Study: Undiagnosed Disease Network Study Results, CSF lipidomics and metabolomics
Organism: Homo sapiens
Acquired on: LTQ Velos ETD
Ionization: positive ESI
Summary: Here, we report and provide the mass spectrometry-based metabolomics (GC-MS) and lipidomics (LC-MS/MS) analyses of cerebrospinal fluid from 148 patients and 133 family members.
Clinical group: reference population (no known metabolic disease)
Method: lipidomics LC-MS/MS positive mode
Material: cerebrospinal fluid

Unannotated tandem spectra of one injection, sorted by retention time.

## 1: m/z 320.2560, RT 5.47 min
264.0706   999
263.0371   603
303.1725   119
302.2929   94
285.1080   42

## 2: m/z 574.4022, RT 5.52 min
556.4275   999
557.2524   856
539.2681   579
565.0921   507
566.1132   246
516.1887   197
555.3672   174
514.3054   164
515.0622   154
488.3544   139
542.2846   130
169.0903   121
538.3257   116
498.7352   107
544.3773   104
529.5001   101
493.1868   100
487.3077   94
181.0457   86
327.3031   84
486.2996   78
500.1993   77

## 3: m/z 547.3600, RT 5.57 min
487.3113   999
529.4144   983
530.3773   747
538.3079   271
488.3975   239
528.7258   138
503.3201   124
512.1785   93
489.2322   85
417.3472   78
459.2535   69
431.1660   58
341.1792   56
485.4543   53
463.5296   52
458.3997   49
464.4397   48
457.4846   47
511.4163   46
329.2650   43
351.2112   41
391.2382   41

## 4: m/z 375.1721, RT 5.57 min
319.1101   999
375.1732   616
263.0474   489

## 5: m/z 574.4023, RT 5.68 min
556.4449   999
557.4678   560
524.6812   159
539.3467   146
488.4205   99
416.3983   64
415.2891   51
538.3219   47
489.1406   45
487.3930   43
565.3762   41

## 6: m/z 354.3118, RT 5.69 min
318.2406   999
107.8827   102
184.7915   98
295.2559   97
205.0379   92
237.1093   85
157.0625   78

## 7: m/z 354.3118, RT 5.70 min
318.2521   999
336.3108   411
337.2128   319
296.3142   185
267.0544   115
319.1681   113
294.9886   111
294.2209   103
175.1535   72
266.2075   66
178.0824   64
103.1414   61
309.2999   50
322.2933   47
308.1999   47
179.1424   46
160.0934   43

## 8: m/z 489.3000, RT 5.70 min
377.1794   999
376.1765   568
433.2417   164
321.1169   143
320.1128   141
375.1730   83
432.2370   50
319.1106   50

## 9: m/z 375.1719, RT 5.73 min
319.1101   999
375.1732   592
263.0475   467

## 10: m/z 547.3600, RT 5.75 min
538.1624   999
529.4594   476
487.2630   472
530.4268   434
538.9028   270
475.0559   122
488.3730   122
489.3616   69
496.8801   44
475.8457   43

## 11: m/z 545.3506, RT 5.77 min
528.4248   999
545.3569   999
440.2704   627
527.3167   447
388.2292   334
311.3077   284
188.9617   229
266.1298   210
345.1920   174
175.1731   160
209.2060   141
529.4153   116
536.4257   115
217.2595   96
413.3440   88
489.3521   86
133.9608   77
509.2646   59
181.0882   58
313.0837   46

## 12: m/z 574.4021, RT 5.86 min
556.3986   999
557.4697   679
451.3374   205
452.5249   167
419.3900   126
514.2829   123
539.2762   123
555.5181   94
538.3932   83
420.3662   71
566.0730   69
530.3906   64
487.4160   59
498.1669   53
565.0735   45
488.3183   45
492.2661   41
486.6826   41

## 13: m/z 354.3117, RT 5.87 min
318.2394   999
103.0753   199
187.0396   143
152.8210   131
114.8999   121
115.8793   118

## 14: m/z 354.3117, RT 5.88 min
318.2153   999
336.2165   943
296.2542   436
337.2652   406
295.1954   238
312.3282   227
175.2008   183
294.2119   127
279.3227   121
319.2913   119
308.1419   108
281.1784   99
277.0531   97
266.2144   81
123.1192   69
267.1928   66
180.1590   66
200.1624   64
138.0578   63
313.1850   62
183.1379   57
238.7615   48

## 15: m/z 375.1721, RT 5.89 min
319.1102   999
375.1733   615
263.0475   480

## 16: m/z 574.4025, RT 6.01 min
481.0500   999
481.9572   468
556.4395   220
557.3735   110
487.2443   107
472.4936   95
539.4119   92
566.9073   80
516.3667   73
483.4388   67
467.3487   65
431.2340   65
229.1829   61
255.1546   59
421.2890   59
537.4654   58
543.7162   58
253.1213   56
225.2131   53
519.1707   51
500.3883   48
269.2957   47

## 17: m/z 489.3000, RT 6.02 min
377.1789   999
376.1763   595
320.1131   165
433.2414   147
321.1150   138
375.1757   108
319.1111   57
278.2192   44

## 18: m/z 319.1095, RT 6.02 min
263.0471   999
319.1099   364

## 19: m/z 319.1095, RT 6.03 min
263.0304   999

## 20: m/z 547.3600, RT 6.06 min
530.3538   999
529.3175   647
487.3992   499
488.4107   109
538.1020   103
538.8680   102
489.1726   95
473.1891   80
512.2776   69
503.4766   63
474.4668   59
462.2128   59
415.3448   58
403.2337   56
465.3756   53
458.6659   52
431.2524   51
459.3975   51
515.4135   47
429.3689   46
501.3868   46
377.4201   44

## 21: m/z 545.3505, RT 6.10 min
489.2493   999
527.3476   424
528.4303   335
510.4942   176
485.3041   167
487.3360   161
509.4010   129
399.4274   107
313.1698   99
535.7910   94
461.1810   91
314.1237   91
513.2516   82
344.9638   80
297.1678   72
271.2043   72
457.5424   71
413.4233   70
243.2545   64
369.2974   59
493.3126   58
387.1982   55

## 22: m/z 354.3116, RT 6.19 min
318.2686   999
336.2238   938
337.2759   485
296.2713   422
103.0788   237
295.2162   215
294.3087   181
264.2380   160
266.1905   136
308.3037   124
222.2748   122
335.3327   98
322.3785   94
310.3107   77
292.3659   75
312.2629   70
267.0781   69
309.2069   60
169.1514   58
298.1840   58
225.9839   58
280.1813   56

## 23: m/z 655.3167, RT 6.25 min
599.2543   999
543.1913   960
369.1832   406
655.3156   334
313.1205   228
487.1283   97
181.0265   76
283.1097   76

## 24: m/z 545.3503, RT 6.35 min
527.3237   999
184.0407   888
185.0215   178
526.3408   156
485.1355   112
487.3055   105
528.3112   102
486.1544   52
489.2112   49
415.1782   46
345.1637   43

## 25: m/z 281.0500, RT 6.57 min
263.2047   999
264.2379   632
245.2289   331
246.2434   241
221.2440   61
235.2129   48

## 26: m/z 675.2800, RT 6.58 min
563.1564   999
619.2191   704
507.0933   219
389.1472   172
333.0843   151
675.2833   145
562.1620   136
618.2248   80
200.9897   51

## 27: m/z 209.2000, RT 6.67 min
191.1388   999
209.2013   470
167.0609   289
149.0092   285
182.2005   227
139.1602   215
151.1201   96
135.0678   93
153.0882   81
163.1305   77
192.1188   76
121.1283   76
181.1648   50
113.1171   44
173.1150   43

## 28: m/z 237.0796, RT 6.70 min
219.2292   999
237.0794   793
104.1297   246
179.0883   195
209.1975   118
177.1831   109
195.1828   105
191.1487   82
220.1635   82
201.1123   72
123.1457   70
149.1686   58
218.2655   45
159.1153   45

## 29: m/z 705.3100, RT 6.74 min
649.3004   999
419.2045   769
349.1311   646
405.1861   366
687.5689   63
245.1109   47

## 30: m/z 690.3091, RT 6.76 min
672.4600   999
673.4807   724
630.5220   100
631.7131   74
647.3842   70
503.4184   52
646.2054   48
629.3940   48
653.9320   46
504.3404   45
560.1602   44
